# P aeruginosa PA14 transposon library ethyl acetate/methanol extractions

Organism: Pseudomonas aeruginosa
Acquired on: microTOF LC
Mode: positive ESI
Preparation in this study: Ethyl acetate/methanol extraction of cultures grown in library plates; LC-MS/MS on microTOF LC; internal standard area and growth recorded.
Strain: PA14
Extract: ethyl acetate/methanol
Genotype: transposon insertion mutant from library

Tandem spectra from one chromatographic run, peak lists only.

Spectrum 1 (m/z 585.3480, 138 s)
VERY STRONG [> 60 %] at m/z 472.2428.
STRONG [25–60 %] at m/z 183.1495 / 198.1237 / 226.1179 / 245.1148 / 339.2000 / 355.1582 / 473.2431.
MEDIUM [5–25 %] at m/z 141.1017 / 227.1065 / 230.1206 / 357.1880 / 375.1906 / 469.2328.

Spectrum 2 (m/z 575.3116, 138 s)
VERY STRONG [> 60 %] at m/z 217.1343 / 245.1301 / 428.2124.
STRONG [25–60 %] at m/z 120.0811 / 226.1180 / 331.1627 / 429.2207.
MEDIUM [5–25 %] at m/z 70.0665 / 195.1123 / 198.1268 / 216.0991 / 234.1166 / 323.1891 / 575.3102.

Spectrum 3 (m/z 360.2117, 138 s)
VERY STRONG [> 60 %] at m/z 229.1550.
MEDIUM [5–25 %] at m/z 70.0678 / 86.0962 / 104.0543 / 120.0816 / 181.1018 / 183.1490 / 215.1441 / 230.1535 / 263.1389.
WEAK [≤ 5 %] at m/z 98.0588 / 144.1235 / 167.0442 / 247.1105.

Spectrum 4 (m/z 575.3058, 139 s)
VERY STRONG [> 60 %] at m/z 217.1327 / 245.1313 / 331.1620 / 428.2138.
STRONG [25–60 %] at m/z 120.0830 / 226.1217 / 234.1094 / 429.2127.
MEDIUM [5–25 %] at m/z 70.0619 / 198.1219 / 218.1393 / 246.1313 / 314.1407 / 430.2248.

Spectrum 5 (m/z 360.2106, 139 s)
VERY STRONG [> 60 %] at m/z 229.1568.
MEDIUM [5–25 %] at m/z 70.0643 / 104.0544 / 181.1010 / 183.1504 / 201.1083 / 230.1600 / 263.1437.
WEAK [≤ 5 %] at m/z 116.0735 / 120.0786 / 217.1380.

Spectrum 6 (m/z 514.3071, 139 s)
VERY STRONG [> 60 %] at m/z 284.1262 / 415.2182.
STRONG [25–60 %] at m/z 155.0810 / 169.1326 / 197.1280 / 243.1374 / 302.1356.
MEDIUM [5–25 %] at m/z 70.0655 / 187.0748 / 211.1428 / 213.1231 / 229.1582 / 266.1155 / 397.2182.

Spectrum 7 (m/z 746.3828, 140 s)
VERY STRONG [> 60 %] at m/z 217.1347 / 244.1682 / 682.3528.
STRONG [25–60 %] at m/z 245.1676.
MEDIUM [5–25 %] at m/z 129.1031 / 147.1136 / 195.0768 / 226.1534 / 259.0753 / 292.1299 / 328.1305 / 475.2031 / 488.2961 / 683.3546.

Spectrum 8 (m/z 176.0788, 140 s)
VERY STRONG [> 60 %] at m/z 159.0685.
MEDIUM [5–25 %] at m/z 106.0477 / 120.0415 / 130.0652 / 135.0580 / 148.0756 / 158.0630 / 160.0707 / 162.0488 / 164.0591.
WEAK [≤ 5 %] at m/z 131.0731 / 174.0993.

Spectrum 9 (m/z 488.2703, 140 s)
VERY STRONG [> 60 %] at m/z 217.1362 / 244.1295 / 341.1839.
STRONG [25–60 %] at m/z 147.0755 / 245.1259.
MEDIUM [5–25 %] at m/z 120.0801 / 126.0578 / 183.1448 / 211.1451 / 218.1408 / 246.1273 / 261.1215 / 279.1290 / 342.1814.

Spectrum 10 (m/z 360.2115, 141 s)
VERY STRONG [> 60 %] at m/z 229.1550.
MEDIUM [5–25 %] at m/z 70.0657 / 104.0526 / 181.1001 / 230.1575 / 231.1557 / 312.1874.
WEAK [≤ 5 %] at m/z 98.0585 / 217.1430.

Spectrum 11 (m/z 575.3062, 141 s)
VERY STRONG [> 60 %] at m/z 428.2143.
STRONG [25–60 %] at m/z 120.0830 / 217.1352 / 226.1211 / 245.1282 / 331.1593.
MEDIUM [5–25 %] at m/z 70.0652 / 183.1490 / 198.1211 / 216.0966 / 230.1151 / 314.1430 / 323.1738 / 429.2178.

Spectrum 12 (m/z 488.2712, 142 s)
VERY STRONG [> 60 %] at m/z 244.1299 / 245.1267 / 341.1843.
STRONG [25–60 %] at m/z 120.0830 / 147.0764 / 217.1350.
MEDIUM [5–25 %] at m/z 70.0669 / 116.0663 / 195.1127 / 211.1465 / 218.1350 / 227.1054 / 233.1309 / 342.1867.

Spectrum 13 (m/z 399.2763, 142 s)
VERY STRONG [> 60 %] at m/z 229.1557.
MEDIUM [5–25 %] at m/z 70.0624 / 110.0689 / 116.0663 / 126.1291 / 139.0871 / 143.1127 / 155.0942 / 156.1158 / 171.1163 / 176.0675 / 215.1434 / 254.1439 / 281.1530.

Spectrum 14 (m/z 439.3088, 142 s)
VERY STRONG [> 60 %] at m/z 183.1499 / 229.1569.
STRONG [25–60 %] at m/z 200.1384 / 211.1469 / 213.1183 / 230.1586 / 326.2088.
MEDIUM [5–25 %] at m/z 70.0659 / 100.0758 / 116.0744 / 184.1504 / 212.1457 / 214.1296 / 324.2269.

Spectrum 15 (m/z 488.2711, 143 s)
VERY STRONG [> 60 %] at m/z 217.1355 / 244.1276 / 341.1844.
STRONG [25–60 %] at m/z 120.0816 / 211.1439 / 245.1321 / 342.1888.
MEDIUM [5–25 %] at m/z 70.0647 / 147.0751 / 183.1478 / 212.1488 / 233.1234 / 279.1286 / 324.1590.

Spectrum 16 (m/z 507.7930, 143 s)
VERY STRONG [> 60 %] at m/z 217.1189.
STRONG [25–60 %] at m/z 70.0668 / 110.0745 / 191.0812 / 198.1237 / 199.1071 / 246.1237 / 266.1300 / 314.1656 / 328.1652 / 346.1532 / 363.1774 / 446.2181 / 474.2119.

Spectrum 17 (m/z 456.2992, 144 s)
VERY STRONG [> 60 %] at m/z 226.1197 / 357.2116.
STRONG [25–60 %] at m/z 169.1340 / 197.1290 / 242.1493 / 243.1339 / 260.1613 / 340.1869 / 358.2123.
MEDIUM [5–25 %] at m/z 115.0890 / 198.1301 / 209.0911 / 244.1344 / 339.2035.

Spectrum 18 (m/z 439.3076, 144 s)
VERY STRONG [> 60 %] at m/z 183.1507 / 211.1447 / 229.1582 / 326.2049.
STRONG [25–60 %] at m/z 116.0732.
MEDIUM [5–25 %] at m/z 70.0663 / 155.1536 / 178.1371 / 212.1436 / 230.1491 / 246.1200 / 257.1298 / 280.1279 / 327.2084.

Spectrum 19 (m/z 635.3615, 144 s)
VERY STRONG [> 60 %] at m/z 314.1722.
MEDIUM [5–25 %] at m/z 120.0831 / 213.1288 / 217.1194 / 229.1593 / 244.1329 / 296.1614 / 315.1743 / 341.1842.
WEAK [≤ 5 %] at m/z 181.1022 / 211.1023 / 267.1184 / 295.1720 / 428.2501.

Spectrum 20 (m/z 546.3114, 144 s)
VERY STRONG [> 60 %] at m/z 233.1322 / 261.1255.
STRONG [25–60 %] at m/z 116.0738 / 376.1832.
MEDIUM [5–25 %] at m/z 70.0663 / 136.0779 / 171.1213 / 197.1291 / 229.1487 / 234.1359 / 262.1237 / 268.1620 / 279.1374 / 448.1827.

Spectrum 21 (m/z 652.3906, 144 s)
VERY STRONG [> 60 %] at m/z 314.1749.
STRONG [25–60 %] at m/z 217.1195.
MEDIUM [5–25 %] at m/z 195.1136 / 207.1050 / 208.1111 / 209.0940 / 211.1440 / 226.1195 / 229.1540 / 244.1280 / 315.1755 / 339.2011 / 419.2297 / 634.3543.

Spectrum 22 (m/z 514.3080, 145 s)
VERY STRONG [> 60 %] at m/z 229.1553.
MEDIUM [5–25 %] at m/z 159.0784 / 187.0725 / 230.1575.
WEAK [≤ 5 %] at m/z 70.0645 / 183.1512 / 213.1174 / 284.1267 / 415.2163.

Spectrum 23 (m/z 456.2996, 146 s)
VERY STRONG [> 60 %] at m/z 226.1188 / 357.2151.
STRONG [25–60 %] at m/z 115.0864 / 197.1298 / 198.1227 / 242.1513 / 243.1364 / 260.1620 / 340.1861.
MEDIUM [5–25 %] at m/z 157.0587 / 169.1382 / 244.1299 / 263.1369 / 358.2130.

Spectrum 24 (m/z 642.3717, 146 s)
VERY STRONG [> 60 %] at m/z 226.1192 / 472.2427.
STRONG [25–60 %] at m/z 198.1249 / 355.1609 / 473.2402.
MEDIUM [5–25 %] at m/z 70.0663 / 229.1192 / 244.1280 / 258.1150 / 296.1717 / 356.1637 / 357.1823 / 455.2106 / 471.5273.

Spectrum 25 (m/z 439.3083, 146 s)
VERY STRONG [> 60 %] at m/z 183.1494 / 229.1590.
STRONG [25–60 %] at m/z 211.1465 / 326.2076.
MEDIUM [5–25 %] at m/z 70.0660 / 86.0971 / 116.0719 / 126.0560 / 184.1503 / 212.1509 / 213.1311 / 230.1535 / 268.1236 / 325.2255.

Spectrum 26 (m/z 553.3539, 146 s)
VERY STRONG [> 60 %] at m/z 229.1569.
STRONG [25–60 %] at m/z 212.1030 / 244.1323 / 309.1461.
MEDIUM [5–25 %] at m/z 184.1114 / 195.0787 / 211.1459 / 230.1279 / 239.1403 / 245.1232 / 267.1392 / 325.1866 / 343.2025 / 440.2491.

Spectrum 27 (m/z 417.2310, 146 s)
VERY STRONG [> 60 %] at m/z 155.0816.
STRONG [25–60 %] at m/z 127.0881.
MEDIUM [5–25 %] at m/z 120.0831 / 156.0835 / 195.1118 / 216.1261 / 217.1389 / 226.1566 / 229.1562 / 247.1109 / 263.1386 / 302.1542 / 326.7821 / 351.6652.

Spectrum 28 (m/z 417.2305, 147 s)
VERY STRONG [> 60 %] at m/z 155.0826.
STRONG [25–60 %] at m/z 127.0874.
MEDIUM [5–25 %] at m/z 70.0644 / 116.0710 / 120.0834 / 145.0507 / 156.0862 / 216.1267 / 217.1365 / 274.1526.
WEAK [≤ 5 %] at m/z 169.0519 / 180.0482 / 302.1557 / 411.1592.

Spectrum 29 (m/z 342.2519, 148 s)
VERY STRONG [> 60 %] at m/z 229.1569.
MEDIUM [5–25 %] at m/z 86.0961 / 87.1104 / 110.0722 / 122.0963 / 145.0507 / 155.1460 / 183.0798 / 184.1508 / 199.1801 / 226.1637 / 230.1612 / 237.0562 / 256.1705.

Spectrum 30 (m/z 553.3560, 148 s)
VERY STRONG [> 60 %] at m/z 229.1564.
STRONG [25–60 %] at m/z 211.1454 / 212.1049 / 309.1510 / 325.1893.
MEDIUM [5–25 %] at m/z 167.0811 / 183.1470 / 195.0740 / 230.1591 / 239.1398 / 326.1880 / 343.2042 / 440.2499 / 441.2525.

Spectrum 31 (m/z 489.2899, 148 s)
VERY STRONG [> 60 %] at m/z 211.1457 / 233.1314 / 261.1248.
STRONG [25–60 %] at m/z 70.0661 / 136.0774 / 183.1502 / 234.1313 / 245.1325 / 279.1351.
MEDIUM [5–25 %] at m/z 116.0703 / 212.1488 / 262.1198 / 263.1395 / 376.1812.

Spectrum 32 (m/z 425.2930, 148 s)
VERY STRONG [> 60 %] at m/z 169.1358 / 211.1465 / 215.1407.
STRONG [25–60 %] at m/z 183.1490 / 197.1278.
MEDIUM [5–25 %] at m/z 86.0961 / 116.0760 / 126.0578 / 170.1368 / 184.1555 / 185.1650 / 198.1242 / 229.1572 / 312.1898.

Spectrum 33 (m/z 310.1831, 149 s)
VERY STRONG [> 60 %] at m/z 244.1691.
STRONG [25–60 %] at m/z 70.0679 / 84.0807 / 120.0822 / 147.1137 / 217.1340.
MEDIUM [5–25 %] at m/z 104.0544 / 115.0867 / 129.1046 / 130.0924 / 226.1564 / 227.1386 / 245.1624 / 300.1722.

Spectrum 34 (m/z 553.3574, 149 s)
VERY STRONG [> 60 %] at m/z 229.1571.
STRONG [25–60 %] at m/z 212.1051 / 309.1484.
MEDIUM [5–25 %] at m/z 167.0840 / 183.1506 / 184.1125 / 211.1474 / 230.1579 / 239.1411 / 267.1378 / 325.1884 / 326.1830 / 343.1990 / 440.2504.

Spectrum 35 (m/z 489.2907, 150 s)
VERY STRONG [> 60 %] at m/z 183.1511 / 211.1454 / 233.1302 / 261.1252.
STRONG [25–60 %] at m/z 136.0771 / 279.1351.
MEDIUM [5–25 %] at m/z 70.0658 / 98.0601 / 116.0720 / 212.1474 / 262.1248 / 263.1375 / 374.2057 / 376.1884.

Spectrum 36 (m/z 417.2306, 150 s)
VERY STRONG [> 60 %] at m/z 155.0822.
STRONG [25–60 %] at m/z 127.0880.
MEDIUM [5–25 %] at m/z 70.0653 / 116.0713 / 120.0812 / 128.0887 / 156.0868 / 159.0695 / 217.1356 / 245.1390 / 263.1416 / 274.1586.
WEAK [≤ 5 %] at m/z 229.1403 / 302.1634.

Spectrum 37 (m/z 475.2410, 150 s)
VERY STRONG [> 60 %] at m/z 229.1565.
MEDIUM [5–25 %] at m/z 70.0665 / 153.1124 / 171.0763 / 172.0849 / 183.1485 / 219.0840 / 231.1639 / 245.1195 / 247.0815.
WEAK [≤ 5 %] at m/z 159.0858 / 201.1263 / 239.1708 / 241.0275.

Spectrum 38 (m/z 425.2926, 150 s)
VERY STRONG [> 60 %] at m/z 169.1332 / 183.1510 / 197.1314 / 211.1458 / 215.1415.
STRONG [25–60 %] at m/z 116.0710.
MEDIUM [5–25 %] at m/z 70.0645 / 72.0814 / 86.0961 / 129.1030 / 185.1658 / 212.1461 / 244.1745 / 312.1896.

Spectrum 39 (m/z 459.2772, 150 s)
VERY STRONG [> 60 %] at m/z 263.1408.
STRONG [25–60 %] at m/z 360.1949.
MEDIUM [5–25 %] at m/z 70.0623 / 98.0605 / 169.1357 / 197.1260 / 205.1067 / 229.1539 / 264.1445 / 294.1903 / 361.1964.
WEAK [≤ 5 %] at m/z 120.0834 / 238.1172 / 325.0684.

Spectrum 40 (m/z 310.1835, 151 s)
VERY STRONG [> 60 %] at m/z 244.1652.
STRONG [25–60 %] at m/z 120.0816 / 217.1379.
MEDIUM [5–25 %] at m/z 70.0646 / 84.0802 / 104.0531 / 129.1020 / 130.0869 / 147.1114 / 218.1450 / 226.1568 / 245.1397 / 300.1744 / 301.1728.

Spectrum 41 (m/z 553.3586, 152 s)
VERY STRONG [> 60 %] at m/z 229.1574.
STRONG [25–60 %] at m/z 212.1051 / 309.1479.
MEDIUM [5–25 %] at m/z 167.0823 / 183.1496 / 195.0778 / 211.1464 / 230.1604 / 267.1335 / 325.1906 / 326.1783 / 343.1961 / 423.2292 / 440.2490.

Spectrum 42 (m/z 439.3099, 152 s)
VERY STRONG [> 60 %] at m/z 229.1565 / 326.2093.
STRONG [25–60 %] at m/z 183.1503 / 211.1461.
MEDIUM [5–25 %] at m/z 70.0655 / 86.0959 / 230.1598 / 327.2091.
WEAK [≤ 5 %] at m/z 98.0626 / 184.1503 / 195.1165 / 212.1474 / 231.1645 / 324.2333.

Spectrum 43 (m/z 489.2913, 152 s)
VERY STRONG [> 60 %] at m/z 245.1299.
STRONG [25–60 %] at m/z 183.1512 / 211.1461 / 233.1310 / 261.1245.
MEDIUM [5–25 %] at m/z 116.0745 / 120.0825 / 136.0762 / 154.0770 / 229.1528 / 246.1279 / 263.1399 / 279.1382 / 374.2026.

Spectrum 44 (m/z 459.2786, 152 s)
VERY STRONG [> 60 %] at m/z 263.1412 / 360.1939.
STRONG [25–60 %] at m/z 169.1344.
MEDIUM [5–25 %] at m/z 70.0656 / 195.1198 / 197.1289 / 264.1443 / 361.1924.
WEAK [≤ 5 %] at m/z 126.0589 / 166.0861 / 170.1328 / 198.1358 / 229.1568 / 245.1301.

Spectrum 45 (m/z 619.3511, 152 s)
VERY STRONG [> 60 %] at m/z 244.1623.
MEDIUM [5–25 %] at m/z 120.0784 / 129.1028 / 155.0902 / 201.1136 / 211.1468 / 217.1425 / 245.1311 / 267.1290 / 324.1893 / 342.1653 / 376.1645 / 391.2434 / 426.1820.

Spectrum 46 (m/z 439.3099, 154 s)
VERY STRONG [> 60 %] at m/z 229.1566 / 326.2087.
STRONG [25–60 %] at m/z 183.1491 / 211.1445.
MEDIUM [5–25 %] at m/z 70.0655 / 86.0959 / 98.0605 / 184.1527 / 195.1146 / 230.1557 / 327.2112.
WEAK [≤ 5 %] at m/z 116.0702 / 126.0570.

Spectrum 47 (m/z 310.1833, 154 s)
VERY STRONG [> 60 %] at m/z 147.1147 / 244.1687.
STRONG [25–60 %] at m/z 70.0664 / 120.0809 / 217.1351.
MEDIUM [5–25 %] at m/z 84.0791 / 104.0521 / 218.1340 / 226.1487 / 227.1249 / 254.1438 / 262.7301 / 281.1208 / 300.1710.

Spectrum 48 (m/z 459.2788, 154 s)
VERY STRONG [> 60 %] at m/z 263.1404.
STRONG [25–60 %] at m/z 169.1341 / 360.1932.
MEDIUM [5–25 %] at m/z 70.0664 / 98.0597 / 197.1297 / 264.1418 / 361.1984.
WEAK [≤ 5 %] at m/z 126.0573 / 166.0874 / 170.1333 / 195.1117 / 229.1528 / 348.1964.

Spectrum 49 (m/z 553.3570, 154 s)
VERY STRONG [> 60 %] at m/z 229.1570.
STRONG [25–60 %] at m/z 211.1396 / 212.1049 / 230.1591 / 309.1401 / 325.1841 / 326.2038.
MEDIUM [5–25 %] at m/z 86.0959 / 183.1511 / 184.1142 / 195.0793 / 267.1322 / 343.1903 / 440.2485.

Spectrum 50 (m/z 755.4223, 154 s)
VERY STRONG [> 60 %] at m/z 229.1560.
STRONG [25–60 %] at m/z 212.1036 / 440.2513.
MEDIUM [5–25 %] at m/z 86.0970 / 184.1071 / 226.1164 / 230.1553 / 300.1098 / 309.1527 / 316.1490 / 343.2007 / 441.2560 / 527.2484.
WEAK [≤ 5 %] at m/z 213.1099.

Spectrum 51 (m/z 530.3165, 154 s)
VERY STRONG [> 60 %] at m/z 229.1572.
STRONG [25–60 %] at m/z 127.0879.
MEDIUM [5–25 %] at m/z 70.0636 / 120.0778 / 155.0780 / 156.0587 / 202.9888 / 221.1304 / 230.1651 / 245.1260 / 284.1370 / 286.1734 / 376.2337 / 383.2343.

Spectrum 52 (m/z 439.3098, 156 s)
VERY STRONG [> 60 %] at m/z 229.1549 / 326.2080.
STRONG [25–60 %] at m/z 183.1488 / 211.1450.
MEDIUM [5–25 %] at m/z 70.0659 / 86.0961 / 98.0598 / 230.1580 / 327.2118.
WEAK [≤ 5 %] at m/z 126.0550 / 184.1524 / 195.1149 / 212.1474.

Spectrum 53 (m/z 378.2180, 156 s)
VERY STRONG [> 60 %] at m/z 167.0835.
STRONG [25–60 %] at m/z 70.0664 / 86.0959 / 157.0600 / 175.0694 / 195.0762 / 201.1261 / 203.0644 / 212.1045 / 229.1525 / 309.1464.
MEDIUM [5–25 %] at m/z 183.1430 / 184.1111 / 300.1200.

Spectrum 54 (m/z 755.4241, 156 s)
VERY STRONG [> 60 %] at m/z 229.1552.
STRONG [25–60 %] at m/z 212.1035 / 440.2505.
MEDIUM [5–25 %] at m/z 184.1073 / 195.0752 / 230.1572 / 309.1455 / 316.1521 / 343.1964 / 423.2283 / 441.2488.
WEAK [≤ 5 %] at m/z 167.0817 / 213.1062 / 527.2427.

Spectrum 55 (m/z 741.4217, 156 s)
VERY STRONG [> 60 %] at m/z 230.1131.
STRONG [25–60 %] at m/z 365.2191 / 484.2923 / 512.2872.
MEDIUM [5–25 %] at m/z 70.0662 / 155.0812 / 165.0640 / 183.1514 / 217.1340 / 231.1182 / 252.1350 / 268.1594 / 337.2235 / 513.2825.

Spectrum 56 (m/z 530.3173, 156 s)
VERY STRONG [> 60 %] at m/z 229.1515.
MEDIUM [5–25 %] at m/z 70.0716 / 127.0886 / 155.0858 / 156.0837 / 169.1307 / 187.0852 / 217.1320 / 230.1527 / 274.1493 / 284.1354 / 286.1730 / 302.1464 / 383.2290.

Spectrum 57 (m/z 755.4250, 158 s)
VERY STRONG [> 60 %] at m/z 229.1562 / 440.2508.
STRONG [25–60 %] at m/z 212.1039.
MEDIUM [5–25 %] at m/z 184.1120 / 213.1022 / 230.1608 / 300.1219 / 309.1498 / 316.1505 / 343.1993 / 413.2094 / 441.2541.
WEAK [≤ 5 %] at m/z 423.2283 / 527.2445.

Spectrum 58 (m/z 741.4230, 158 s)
VERY STRONG [> 60 %] at m/z 230.1135 / 337.2224 / 512.2888.
STRONG [25–60 %] at m/z 155.0809 / 183.1524 / 217.1349 / 252.1349 / 338.2319 / 365.2209 / 484.2891 / 513.2933.
MEDIUM [5–25 %] at m/z 120.0814 / 302.1503 / 485.2987.

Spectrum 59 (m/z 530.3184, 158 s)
VERY STRONG [> 60 %] at m/z 229.1570.
STRONG [25–60 %] at m/z 127.0920 / 155.0821.
MEDIUM [5–25 %] at m/z 120.0823 / 183.1549 / 217.1383 / 230.1612 / 245.1254 / 274.1586 / 286.1730 / 302.1444 / 383.2266 / 384.2254 / 384.6783.

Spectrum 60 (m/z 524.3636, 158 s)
VERY STRONG [> 60 %] at m/z 169.1349 / 197.1303.
STRONG [25–60 %] at m/z 185.1667 / 213.1602 / 229.1558 / 310.2130.
MEDIUM [5–25 %] at m/z 70.0664 / 195.1032 / 198.1314 / 215.1375 / 263.1409 / 309.1450 / 312.1945 / 356.1863.

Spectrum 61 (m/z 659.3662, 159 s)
VERY STRONG [> 60 %] at m/z 344.1846.
STRONG [25–60 %] at m/z 169.0990 / 227.1054.
MEDIUM [5–25 %] at m/z 141.1005 / 199.1106 / 217.1287 / 245.1171 / 247.1257 / 288.1646 / 316.1680 / 326.1737 / 345.1867 / 435.2300 / 491.2550.

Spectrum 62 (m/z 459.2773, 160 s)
VERY STRONG [> 60 %] at m/z 263.1410.
STRONG [25–60 %] at m/z 360.1933.
MEDIUM [5–25 %] at m/z 70.0692 / 98.0587 / 169.1365 / 195.1120 / 197.1262 / 215.1342 / 264.1418 / 361.1993 / 364.2244.
WEAK [≤ 5 %] at m/z 170.1363 / 198.1338 / 217.1327.

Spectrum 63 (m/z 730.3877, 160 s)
VERY STRONG [> 60 %] at m/z 244.1680.
MEDIUM [5–25 %] at m/z 147.1129 / 217.1355 / 226.1552 / 245.1651 / 340.1330 / 488.2847.
WEAK [≤ 5 %] at m/z 70.0679 / 167.0844 / 218.1410 / 257.1026 / 391.2349 / 459.2132 / 487.1980.

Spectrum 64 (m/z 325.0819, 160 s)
VERY STRONG [> 60 %] at m/z 172.0436 / 190.0324.
STRONG [25–60 %] at m/z 146.0268.
MEDIUM [5–25 %] at m/z 110.0690 / 120.0483 / 126.0361 / 127.0470 / 147.0300 / 164.0832 / 173.0445 / 174.0437 / 180.0481 / 191.0414 / 309.1224.

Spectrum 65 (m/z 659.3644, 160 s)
VERY STRONG [> 60 %] at m/z 344.1834.
STRONG [25–60 %] at m/z 169.0981 / 227.1081.
MEDIUM [5–25 %] at m/z 141.1072 / 199.1102 / 229.1243 / 245.1213 / 288.1232 / 316.1620 / 326.1980 / 345.1877 / 346.2007 / 462.2715 / 491.2536.

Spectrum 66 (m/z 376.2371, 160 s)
VERY STRONG [> 60 %] at m/z 229.1523.
STRONG [25–60 %] at m/z 230.1513.
MEDIUM [5–25 %] at m/z 70.0664 / 120.0826 / 132.0818 / 167.0987 / 171.0464 / 175.0710 / 183.1486 / 198.0162 / 217.1432 / 240.1275 / 244.1642 / 246.1302.

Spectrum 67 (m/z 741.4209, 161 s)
VERY STRONG [> 60 %] at m/z 230.1136.
STRONG [25–60 %] at m/z 337.2281 / 484.2937 / 512.2878 / 513.2942.
MEDIUM [5–25 %] at m/z 155.0832 / 183.1465 / 213.0981 / 217.1377 / 240.1730 / 252.1313 / 365.2212 / 485.2950 / 594.3344.

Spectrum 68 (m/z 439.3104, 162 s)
VERY STRONG [> 60 %] at m/z 183.1512 / 211.1456.
MEDIUM [5–25 %] at m/z 70.0653 / 86.0961 / 116.0726 / 184.1516 / 212.1490 / 229.1551 / 324.2271 / 326.2072.
WEAK [≤ 5 %] at m/z 230.1560.

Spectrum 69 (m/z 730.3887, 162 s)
VERY STRONG [> 60 %] at m/z 244.1666.
STRONG [25–60 %] at m/z 217.1339.
MEDIUM [5–25 %] at m/z 147.1119 / 226.1569 / 245.1627 / 340.1338 / 341.1345 / 391.2295 / 459.2031 / 488.2829 / 489.2850.
WEAK [≤ 5 %] at m/z 129.1031 / 227.1546 / 487.2043.

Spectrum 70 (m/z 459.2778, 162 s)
VERY STRONG [> 60 %] at m/z 263.1390 / 360.1922.
STRONG [25–60 %] at m/z 169.1344.
MEDIUM [5–25 %] at m/z 70.0663 / 72.0804 / 98.0587 / 195.1151 / 197.1283 / 264.1416 / 361.1912 / 364.2169.
WEAK [≤ 5 %] at m/z 158.0969 / 215.1339 / 235.1262.

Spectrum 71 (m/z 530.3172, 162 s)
VERY STRONG [> 60 %] at m/z 229.1546.
MEDIUM [5–25 %] at m/z 70.0677 / 120.0817 / 127.0863 / 155.0807 / 217.1352 / 230.1553 / 284.1361 / 286.1740 / 383.2271.
WEAK [≤ 5 %] at m/z 183.1462 / 211.1420 / 245.1279 / 393.2093.

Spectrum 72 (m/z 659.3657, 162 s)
VERY STRONG [> 60 %] at m/z 344.1825.
STRONG [25–60 %] at m/z 169.0985 / 227.1048.
MEDIUM [5–25 %] at m/z 141.1015 / 199.1076 / 217.1341 / 229.1180 / 245.1247 / 298.1602 / 316.1677 / 345.1854 / 413.2139 / 491.2573.
WEAK [≤ 5 %] at m/z 326.1754.

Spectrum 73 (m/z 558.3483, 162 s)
VERY STRONG [> 60 %] at m/z 263.1416 / 360.1938.
MEDIUM [5–25 %] at m/z 70.0671 / 166.0894 / 171.1512 / 264.1499 / 326.2029 / 361.1968.
WEAK [≤ 5 %] at m/z 167.1146 / 169.1326 / 195.1178 / 199.1456 / 213.1259 / 247.1149.

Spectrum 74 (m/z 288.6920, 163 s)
VERY STRONG [> 60 %] at m/z 110.0721 / 178.1327 / 223.1592.
STRONG [25–60 %] at m/z 116.0696 / 251.1497.
MEDIUM [5–25 %] at m/z 70.0654 / 93.0435 / 95.0585 / 135.0982 / 179.1337 / 206.1286 / 224.1567 / 235.1262 / 239.1307.

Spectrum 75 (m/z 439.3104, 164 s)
VERY STRONG [> 60 %] at m/z 183.1495 / 211.1456.
STRONG [25–60 %] at m/z 229.1562.
MEDIUM [5–25 %] at m/z 86.0952 / 98.0581 / 116.0716 / 184.1539 / 212.1474 / 324.2333 / 326.2061.
WEAK [≤ 5 %] at m/z 70.0659 / 126.0521 / 255.1708.

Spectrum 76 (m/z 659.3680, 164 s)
VERY STRONG [> 60 %] at m/z 344.1832.
STRONG [25–60 %] at m/z 169.0967 / 227.1041.
MEDIUM [5–25 %] at m/z 120.0832 / 141.1038 / 199.1076 / 217.1344 / 229.1175 / 245.1284 / 247.1286 / 316.1676 / 345.1863 / 491.2518.
WEAK [≤ 5 %] at m/z 298.1540.

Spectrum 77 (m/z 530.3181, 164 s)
VERY STRONG [> 60 %] at m/z 229.1555.
STRONG [25–60 %] at m/z 155.0811.
MEDIUM [5–25 %] at m/z 120.0795 / 127.0871 / 183.1503 / 217.1321 / 230.1599 / 245.1310 / 252.1390 / 284.1336 / 286.1762 / 383.2249.
WEAK [≤ 5 %] at m/z 302.1497 / 371.2076.

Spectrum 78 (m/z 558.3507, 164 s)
VERY STRONG [> 60 %] at m/z 263.1400 / 360.1935.
MEDIUM [5–25 %] at m/z 264.1443 / 361.1974.
WEAK [≤ 5 %] at m/z 70.0663 / 167.1197 / 195.1156 / 199.1468.

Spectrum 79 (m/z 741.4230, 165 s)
VERY STRONG [> 60 %] at m/z 230.1140 / 484.2870 / 512.2844.
STRONG [25–60 %] at m/z 155.0803 / 217.1337 / 365.2182 / 594.3139.
MEDIUM [5–25 %] at m/z 231.1152 / 245.1249 / 252.1370 / 337.2187 / 399.2035 / 485.2914 / 513.2944.

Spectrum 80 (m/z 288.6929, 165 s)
VERY STRONG [> 60 %] at m/z 110.0724 / 178.1333 / 223.1587.
MEDIUM [5–25 %] at m/z 70.0663 / 79.9641 / 93.0436 / 111.0658 / 116.0817 / 145.0504 / 164.0749 / 193.1315 / 206.1300 / 224.1539 / 251.1509.

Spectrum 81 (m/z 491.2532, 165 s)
VERY STRONG [> 60 %] at m/z 217.1302.
STRONG [25–60 %] at m/z 104.0540 / 116.0705 / 245.1324 / 263.1384 / 376.1711.
MEDIUM [5–25 %] at m/z 120.0822 / 136.0743 / 181.0947 / 201.1034 / 229.1047 / 246.1264 / 358.1591 / 377.1801.

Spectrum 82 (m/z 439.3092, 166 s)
VERY STRONG [> 60 %] at m/z 183.1500 / 211.1443.
STRONG [25–60 %] at m/z 229.1561.
MEDIUM [5–25 %] at m/z 70.0647 / 86.0959 / 116.0723 / 155.1553 / 184.1538 / 212.1498 / 326.2117 / 327.2057.
WEAK [≤ 5 %] at m/z 84.0794 / 197.1649 / 324.2342.

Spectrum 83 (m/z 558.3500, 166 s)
VERY STRONG [> 60 %] at m/z 263.1403 / 360.1933.
MEDIUM [5–25 %] at m/z 195.1160 / 264.1451 / 361.1943.
WEAK [≤ 5 %] at m/z 70.0648 / 171.1501 / 265.1455 / 327.2106.

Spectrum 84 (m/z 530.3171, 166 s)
VERY STRONG [> 60 %] at m/z 229.1558.
STRONG [25–60 %] at m/z 155.0826.
MEDIUM [5–25 %] at m/z 120.0827 / 127.0891 / 217.1367 / 230.1600 / 286.1783 / 383.2261.
WEAK [≤ 5 %] at m/z 121.0839 / 231.1603 / 245.1255 / 270.1375 / 284.1400 / 417.2131.

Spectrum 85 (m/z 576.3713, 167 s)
VERY STRONG [> 60 %] at m/z 183.1497 / 211.1446 / 223.1561.
STRONG [25–60 %] at m/z 110.0727 / 230.1572 / 251.1520 / 326.2052.
MEDIUM [5–25 %] at m/z 184.1493 / 206.1301 / 213.1473 / 226.1535 / 252.1460 / 324.2320 / 327.2022.

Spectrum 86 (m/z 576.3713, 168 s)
VERY STRONG [> 60 %] at m/z 211.1428 / 223.1564 / 251.1503.
STRONG [25–60 %] at m/z 110.0735 / 178.1336 / 183.1507 / 326.2117.
MEDIUM [5–25 %] at m/z 206.1287 / 212.1507 / 213.1603 / 224.1547 / 230.1186 / 252.1562 / 327.2201.

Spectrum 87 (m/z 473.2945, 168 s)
VERY STRONG [> 60 %] at m/z 229.1569.
STRONG [25–60 %] at m/z 217.1364.
MEDIUM [5–25 %] at m/z 120.0831 / 138.0217 / 138.0966 / 152.1042 / 183.1467 / 215.1434 / 230.1556 / 245.1399 / 246.0600 / 263.1414 / 329.6574 / 360.1869.

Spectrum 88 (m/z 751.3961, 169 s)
VERY STRONG [> 60 %] at m/z 261.1245 / 263.1386 / 489.2339.
STRONG [25–60 %] at m/z 169.1372 / 326.1737 / 360.1888 / 490.2357.
MEDIUM [5–25 %] at m/z 166.0931 / 209.0930 / 217.1359 / 233.1368 / 262.1367 / 264.1568 / 461.2358.

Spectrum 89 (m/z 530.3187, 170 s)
VERY STRONG [> 60 %] at m/z 229.1567.
STRONG [25–60 %] at m/z 155.0826.
MEDIUM [5–25 %] at m/z 70.0654 / 120.0827 / 127.0883 / 183.1507 / 217.1371 / 230.1586 / 245.1315 / 286.1797 / 302.1519 / 383.2262.
WEAK [≤ 5 %] at m/z 284.1400 / 376.2229.

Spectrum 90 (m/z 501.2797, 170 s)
VERY STRONG [> 60 %] at m/z 230.1172.
STRONG [25–60 %] at m/z 183.1510 / 213.0888 / 217.1353 / 229.0991 / 233.1304 / 261.1198 / 337.2246.
MEDIUM [5–25 %] at m/z 155.0862 / 214.0897 / 245.1296 / 252.1378 / 365.2251 / 408.2016.

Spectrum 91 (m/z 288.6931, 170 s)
VERY STRONG [> 60 %] at m/z 110.0736.
STRONG [25–60 %] at m/z 178.1348 / 223.1574 / 251.1506.
MEDIUM [5–25 %] at m/z 70.0665 / 81.0451 / 86.0961 / 93.0499 / 95.0588 / 111.0879 / 116.0702 / 207.1422 / 224.1611 / 233.1470.
